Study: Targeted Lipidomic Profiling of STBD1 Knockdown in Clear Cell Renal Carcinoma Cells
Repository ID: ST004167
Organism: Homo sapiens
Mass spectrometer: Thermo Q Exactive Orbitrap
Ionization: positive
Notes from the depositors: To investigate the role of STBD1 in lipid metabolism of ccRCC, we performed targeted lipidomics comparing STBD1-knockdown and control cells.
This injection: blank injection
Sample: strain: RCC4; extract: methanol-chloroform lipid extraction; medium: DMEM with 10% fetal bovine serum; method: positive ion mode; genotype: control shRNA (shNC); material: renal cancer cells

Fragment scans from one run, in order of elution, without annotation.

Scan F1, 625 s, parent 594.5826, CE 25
{88.076, 2.5};{283.231, 1.1};{283.263, 33.8};{324.326, 1.4};{338.342, 40.9};{338.383, 1.3};{356.353, 1.6};{402.750, 1.1};{418.463, 1.1};{594.581, 100.0}

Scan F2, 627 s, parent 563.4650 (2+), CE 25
{83.086, 4.2};{85.102, 3.6};{97.102, 4.8};{97.484, 3.6};{111.117, 2.2};{160.043, 10.8};{161.047, 2.2};{217.065, 2.3};{313.275, 2.1};{563.465, 100.0}

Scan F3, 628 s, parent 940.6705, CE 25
{86.097, 2.6};{95.051, 2.0};{99.854, 2.1};{184.074, 4.8};{354.006, 2.0};{579.786, 2.7};{579.865, 4.5};{746.510, 7.0};{790.008, 2.5};{940.670, 100.0}

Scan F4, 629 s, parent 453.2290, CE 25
{83.808, 4.1};{86.664, 4.3};{97.480, 8.9};{97.486, 5.3};{102.128, 100.0};{111.279, 4.7}

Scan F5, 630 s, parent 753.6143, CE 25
{86.097, 4.0};{91.055, 2.1};{125.000, 2.0};{184.074, 100.0};{203.179, 2.5};{361.274, 7.8};{362.277, 8.7};{392.293, 3.8};{393.295, 3.6};{753.615, 3.9}

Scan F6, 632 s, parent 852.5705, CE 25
{86.097, 24.1};{146.982, 82.6};{162.956, 4.0};{184.073, 20.5};{579.535, 25.4};{601.517, 52.5};{725.509, 52.0};{784.582, 100.0};{793.512, 3.5};{794.595, 3.9}

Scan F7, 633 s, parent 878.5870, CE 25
{86.097, 26.1};{90.061, 3.0};{90.067, 5.4};{146.982, 76.5};{184.074, 1.8};{605.550, 23.7};{627.533, 50.7};{751.396, 2.4};{751.525, 49.2};{810.599, 100.0}

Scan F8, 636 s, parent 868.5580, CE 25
{86.097, 25.4};{90.067, 5.7};{146.982, 75.6};{207.998, 2.6};{605.552, 20.6};{627.533, 58.6};{751.397, 3.3};{751.524, 55.7};{810.599, 100.0};{868.558, 4.9}

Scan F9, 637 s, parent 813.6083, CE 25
{86.097, 15.4};{146.982, 33.2};{147.985, 5.1};{184.074, 100.0};{185.077, 15.2};{608.563, 5.7};{629.541, 5.8};{630.543, 17.0};{754.535, 15.4};{813.610, 20.3}

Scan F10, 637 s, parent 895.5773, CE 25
{86.097, 22.9};{90.067, 6.1};{146.982, 69.4};{605.553, 18.1};{627.533, 49.0};{654.554, 4.7};{751.525, 44.6};{778.543, 6.6};{810.599, 100.0};{837.619, 11.7}

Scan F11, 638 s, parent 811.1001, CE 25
{86.097, 31.5};{95.086, 3.3};{146.982, 100.0};{184.074, 26.5};{605.550, 11.7};{606.554, 12.6};{627.533, 28.6};{628.536, 32.6};{751.525, 14.6};{752.528, 22.0}

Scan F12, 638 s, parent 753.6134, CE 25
{86.097, 3.2};{125.000, 1.8};{146.982, 3.4};{184.074, 100.0};{361.274, 1.5};{362.278, 1.8};{629.536, 1.1}
